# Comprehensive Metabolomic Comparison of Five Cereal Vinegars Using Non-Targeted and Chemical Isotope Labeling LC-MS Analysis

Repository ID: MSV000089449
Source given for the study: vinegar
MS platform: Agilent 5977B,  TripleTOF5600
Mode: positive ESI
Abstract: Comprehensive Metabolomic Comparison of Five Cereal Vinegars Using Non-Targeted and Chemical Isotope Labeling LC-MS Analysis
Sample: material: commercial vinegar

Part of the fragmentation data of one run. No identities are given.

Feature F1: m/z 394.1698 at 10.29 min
ProductMz  Abundance
120.0807  1000
219.1476  667
297.1472  608
376.1634  440
136.0760  434
249.1240  400
277.1924  344
184.0569  308
144.0829  304
169.0800  277
251.1378  275
247.1484  252
157.0847  251
72.0842  248
263.1348  238
168.0762  215
148.0645  195
235.1506  184
295.1650  183
230.0879  182
171.0582  174
257.0901  171
279.1282  167
186.0782  164
185.0737  163
145.0858  153
202.0867  152
350.1746  150

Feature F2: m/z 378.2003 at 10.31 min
ProductMz  Abundance
378.1973  1000
279.1308  698
180.0634  321
261.1257  80
70.0676  65
233.1251  46
176.0739  40
299.1035  34
144.1036  30
215.1199  29
332.1849  27
183.1520  27
162.0524  25
287.1403  25
268.0872  24
265.0687  24
235.1414  23
233.1132  23
163.0669  19
86.0951  18
332.1116  18
314.1548  18
136.0744  17
275.1637  16
200.1412  14

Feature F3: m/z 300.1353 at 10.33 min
ProductMz  Abundance
130.0652  1000
300.1386  278
282.1353  223
254.1340  137
238.1018  105
195.0805  90
128.0441  85
258.1179  75
284.0550  73
170.0795  70
183.0880  58
174.0946  57
242.1007  56
142.0579  51
285.1458  48
251.9758  46
226.0754  43
73.0490  37
270.1153  35
258.1298  35
214.1059  31
77.0386  31
95.0637  31
72.0846  30
70.0668  30
194.0775  30
168.0806  28
145.0738  26

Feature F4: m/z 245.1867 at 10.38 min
ProductMz  Abundance
72.0830  1000
55.0579  299
146.1190  263
57.0600  56
171.1466  24

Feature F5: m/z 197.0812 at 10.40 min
ProductMz  Abundance
140.0459  1000
125.0233  479
95.0494  156
97.0293  138
107.0166  124
91.0493  115
70.0637  109
55.0564  89
51.0244  86
155.0790  75
151.1135  74
123.0460  67
65.0388  48
112.1201  42
169.1305  26
70.0698  25
155.0579  25
137.0622  23

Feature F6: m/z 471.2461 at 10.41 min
ProductMz  Abundance
86.0953  1000
231.1716  970
283.1929  909
183.1469  864
453.2404  732
326.1646  710
241.0853  610
354.1654  554
229.1503  520
425.2097  405
70.0636  370
354.2606  370
213.0858  358
146.1244  356
265.1433  320
72.0826  313
407.1348  297
215.1323  288
354.1769  277
198.0880  276
195.0764  274
183.0946  266
180.0709  264
249.0751  232
241.0688  229
212.1403  214
118.0821  213
197.0931  207

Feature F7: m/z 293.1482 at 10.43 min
ProductMz  Abundance
275.1423  1000
180.0634  770
149.0241  491
91.0530  471
161.0680  459
162.0521  273
180.1090  252
120.0764  235
201.1208  190
86.1007  186
169.0766  174
257.1208  172
228.1193  162
215.1139  157
70.0657  157
132.0686  154
275.0573  133
147.0668  130
259.0468  129
247.1504  126
135.0992  125
86.0585  124
134.0934  124
235.0810  123
128.0690  121
121.0668  118
180.0380  108
173.0682  106

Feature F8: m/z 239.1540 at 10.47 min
ProductMz  Abundance
239.1525  1000
128.0658  127
127.0518  126
195.0924  125
181.0914  91
223.1230  67
146.0858  59
148.0972  46
209.1049  43
209.1215  32
196.0961  31
169.0885  29
161.1021  28
161.1122  28
151.0512  28
145.0824  27
105.0758  23
56.9679  23
211.1191  22
197.1102  21
181.0767  20
105.0679  19
154.0712  19
145.0713  18
132.0686  17
91.0596  14
91.0501  14
79.0537  13

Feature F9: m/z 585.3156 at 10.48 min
ProductMz  Abundance
229.1181  1000
213.1219  941
342.2070  862
227.1063  783
201.1213  736
242.1508  558
373.1805  519
269.0703  470
470.2317  427
567.2028  427
567.2162  427
226.1116  377
470.2628  350
86.0998  316
422.1484  294
359.2188  271
215.1408  263
567.1584  256
201.1385  254
270.1507  235
244.1344  224
431.1133  223
426.1987  222
229.1023  217
70.0687  210
342.1820  199
142.0465  192
173.0914  188

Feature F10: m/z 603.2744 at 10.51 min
ProductMz  Abundance
341.1433  1000
470.1994  677
323.1395  541
442.2197  415
460.2215  376
488.2035  364
442.1946  300
222.0865  270
323.1254  265
324.1299  247
306.1095  230
263.1455  178
223.0736  172
425.1939  147
488.2275  145
120.0791  144
221.1300  139
583.2493  132
364.1773  126
195.0716  123
471.1853  119
240.0904  119
240.1030  119
129.0674  118
116.0663  118
212.1044  112
84.0489  91
416.1817  90

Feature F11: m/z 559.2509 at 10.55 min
ProductMz  Abundance
559.2500  1000
345.1520  928
444.1873  793
373.1502  765
371.1669  291
327.1459  256
120.0765  207
541.2670  197
541.2331  175
486.1380  166
409.1292  153
378.1366  147
541.2076  132
541.2938  132
237.1267  116
177.0975  113
394.1048  112
416.2075  77
356.0186  71
86.0987  70
116.0741  41
362.1681  36
349.0959  35
340.1804  35
177.1034  25

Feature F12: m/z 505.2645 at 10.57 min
ProductMz  Abundance
245.1289  1000
261.1469  999
505.2625  825
217.1321  820
70.0675  498
130.0515  376
374.1634  359
269.0853  338
433.2402  257
378.1244  240
172.0902  216
296.1078  213
287.1428  210
279.1314  207
120.0817  181
408.2164  167
147.0796  150
487.2425  136
116.0624  133
190.0865  114
185.9974  112
131.0585  94
487.0675  91
362.1764  78
215.0755  60
166.0522  53

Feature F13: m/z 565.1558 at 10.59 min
ProductMz  Abundance
427.1078  1000
511.1229  939
565.1564  920
409.0861  873
529.1206  630
547.1384  579
457.1124  548
481.1183  523
391.0846  489
295.0576  393
415.0823  378
321.0710  333
351.0723  331
307.0530  325
409.1057  322
325.0686  319
379.0698  310
335.0897  307
349.0704  264
309.0708  249
499.1026  237
363.0857  236
373.0667  222
361.0800  218
295.0699  213
361.0536  201
337.0796  195
379.0930  172

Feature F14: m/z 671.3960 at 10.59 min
ProductMz  Abundance
332.2182  1000
219.1325  463
201.1221  411
173.1284  151
86.0972  108
314.2096  68
132.1048  61
653.3008  58
671.4000  48
340.1772  36
378.1312  30
296.1992  25
116.0722  25
229.1264  22

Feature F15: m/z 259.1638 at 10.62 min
ProductMz  Abundance
86.0987  1000
72.0846  451
100.0762  371
55.0576  220
244.1190  186
132.1036  136
84.0477  136
132.0955  102
69.0749  99
230.1167  90
200.1274  84
166.9875  77
72.0974  76
145.1070  72
83.0654  27

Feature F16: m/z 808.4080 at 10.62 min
ProductMz  Abundance
469.2282  1000
116.0714  174
354.1671  104
229.1519  99
451.2152  59
340.1856  38
424.1660  36
469.1587  30
468.2082  30
808.4045  29
451.1868  29
762.2634  29
70.0651  26
354.1911  26
86.0969  26
424.2343  21

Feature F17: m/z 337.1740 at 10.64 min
ProductMz  Abundance
337.1704  1000
238.0960  435
238.1104  397
121.0825  159
84.0848  99
162.0522  84
96.0434  83
220.0953  80
140.0751  71
139.0381  64
164.1076  62
157.0176  60
220.0799  54
164.0778  46
163.0490  46
139.0456  43
57.0724  41
120.0794  40
237.1596  37
180.0901  32
134.0564  28
85.0651  22
81.0347  22
265.1309  20
55.0612  18
201.0258  17
98.1000  12
91.0576  11

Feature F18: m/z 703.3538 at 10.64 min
ProductMz  Abundance
364.1789  1000
363.1713  871
362.1705  602
479.2110  191
364.1292  94
685.2149  73
451.2270  67
265.1153  63
433.1874  58
267.1321  54
138.0518  53
685.2944  46
363.1211  40
362.0211  30
453.1734  30
265.1436  28
255.0932  28
685.3073  27
384.1846  27
667.2766  27
655.0187  27
360.1770  27
221.1164  26
340.1812  26
251.0941  22
237.0770  22
378.1602  20

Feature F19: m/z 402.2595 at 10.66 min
ProductMz  Abundance
144.1019  1000
257.1844  337
86.0983  138
98.0985  116
69.0744  88
384.1643  76
225.1289  63
186.1112  59
285.1894  52
76.0405  50
285.1689  46
214.1037  45
384.2479  44
356.2023  43
72.0823  36
287.0806  33
124.0750  32
251.0815  31
384.1487  28
213.1362  28
116.0698  26
70.0661  26
384.1299  25
366.1390  25
356.1437  24
225.1596  24
320.1766  23
233.1506  22

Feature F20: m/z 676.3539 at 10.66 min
ProductMz  Abundance
337.1750  1000
238.1068  219
658.2689  101
362.1638  79
337.1419  67
309.0552  28
676.3527  27
658.3181  21
640.2401  21

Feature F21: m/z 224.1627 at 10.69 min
ProductMz  Abundance
192.0000  1000
208.0311  965
206.1569  228
210.0146  208
190.9986  188
136.0754  159
165.9863  156
176.9827  121
207.0238  120
164.9851  116
134.0097  96
208.1147  87
133.0093  87
206.1401  87
207.0957  65
178.0909  60
165.0758  58
161.9551  58
178.0826  50
117.0654  49
179.9688  41
168.0816  39
74.0528  39
124.0383  34
193.0938  21

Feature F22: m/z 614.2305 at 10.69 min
ProductMz  Abundance
275.1617  1000
344.2560  776
394.1073  705
350.1027  704
297.0982  649
320.1049  523
394.0900  456
213.1574  397
297.0569  360
437.1248  350
372.1179  322
348.0934  312
596.2123  306
552.2332  295
86.0965  271
453.1147  267
444.2543  264
184.0566  227
116.0757  225
158.1141  210
281.1054  210
596.3381  204
579.1835  201
501.2646  187
185.1582  171
366.1122  160
357.0580  158
349.1000  156

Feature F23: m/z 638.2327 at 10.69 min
ProductMz  Abundance
379.1116  1000
368.1457  821
378.1355  666
293.1549  586
418.1071  583
620.1942  568
299.1939  494
86.0965  477
367.2607  437
366.1873  437
638.2281  433
324.0444  411
489.1876  379
410.1333  347
368.2256  328
362.1690  326
116.0727  246
368.1917  219
368.2079  219
365.0760  218
157.0644  215
299.0889  197
299.1646  197
298.1427  197
197.0923  160
574.2235  137
250.1295  135
388.1100  112

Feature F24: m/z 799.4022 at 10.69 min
ProductMz  Abundance
460.2225  1000
459.2251  515
459.1999  145
799.4085  118
362.1670  65
363.1619  50
460.1246  41
682.2091  39
460.2723  36
340.1837  28

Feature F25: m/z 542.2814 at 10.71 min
ProductMz  Abundance
367.2317  1000
395.2273  993
86.0975  791
261.1448  583
542.2772  571
254.1532  231
169.0590  118
199.1809  89
282.1481  85
524.2788  77
148.0565  56
69.0742  51
378.1339  41
130.0545  41
374.2323  33
357.2313  32
524.1447  29
524.2512  29
243.1368  26
227.1772  25
141.0647  25
84.0391  23
172.0586  22
282.1640  21
70.0650  21
148.0672  21
141.0789  20

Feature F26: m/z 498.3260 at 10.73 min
ProductMz  Abundance
211.1467  1000
498.3240  616
183.1489  573
310.2136  557
70.0673  363
480.2212  303
409.2765  300
72.0803  218
136.0754  184
222.0882  177
454.2288  169
452.1438  168
199.1434  167
392.1284  157
322.1776  142
238.0778  122
409.2617  120
86.0950  119
388.1826  117
144.0967  107
116.0743  107
306.9961  104
284.2043  100
266.0948  97
253.1232  94
215.1414  87
480.1640  87
211.1054  86

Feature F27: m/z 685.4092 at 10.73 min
ProductMz  Abundance
346.2300  1000
215.1366  370
233.1509  304
187.1432  177
570.2118  85
185.1649  60
667.2733  55
346.1113  50
86.0945  49
132.1004  49
667.2132  46
328.2002  45
310.2198  44
355.0664  40
354.1942  40
213.1568  36
197.1278  35
356.0696  34
243.1356  33
509.1794  32
685.4056  28
373.2380  27
366.1828  27
542.0992  25
74.0596  23
328.2207  23
328.2354  23

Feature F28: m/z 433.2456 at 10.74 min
ProductMz  Abundance
433.2447  1000
169.0971  573
70.0673  306
141.1011  299
268.1577  269
265.1510  237
72.0829  235
219.1083  225
120.0792  215
191.1143  149
231.1163  115
265.1632  103
256.0973  91
243.0616  79
330.1099  69
322.1912  68
283.0554  64
159.0773  64
143.1101  60
141.1125  53
415.2292  52
415.2522  52
175.1070  50
166.0903  49
161.0583  48
143.1221  45
238.1167  39
136.0736  29

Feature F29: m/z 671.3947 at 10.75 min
ProductMz  Abundance
173.1290  1000
332.2238  949
201.1244  754
653.2913  287
607.2713  139
627.2528  113
384.1549  99
116.0739  91
383.0926  88
340.1948  83
308.0760  79
86.0969  73
245.1828  70
156.0729  70
369.1631  65
364.1530  64
269.1720  55
355.1245  42
156.0842  42
341.1846  42
340.1714  41
269.1570  37
254.0702  36
128.1073  25
110.0660  24
401.2674  23
368.2065  22

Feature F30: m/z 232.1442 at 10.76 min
ProductMz  Abundance
232.1432  1000
70.0669  945
214.1295  875
86.0984  260
161.1341  179
117.0689  131
87.0977  117
128.0468  88
77.0405  81
172.1099  76
160.1326  74
145.0791  64
103.0570  59
144.0769  58
91.0579  56
121.0622  53
81.0355  52
170.0653  51
160.1097  49
158.1372  49
95.0582  47
93.0691  47
187.0932  40
187.1217  40
91.0513  37
55.0570  36
142.0656  35
139.0456  34
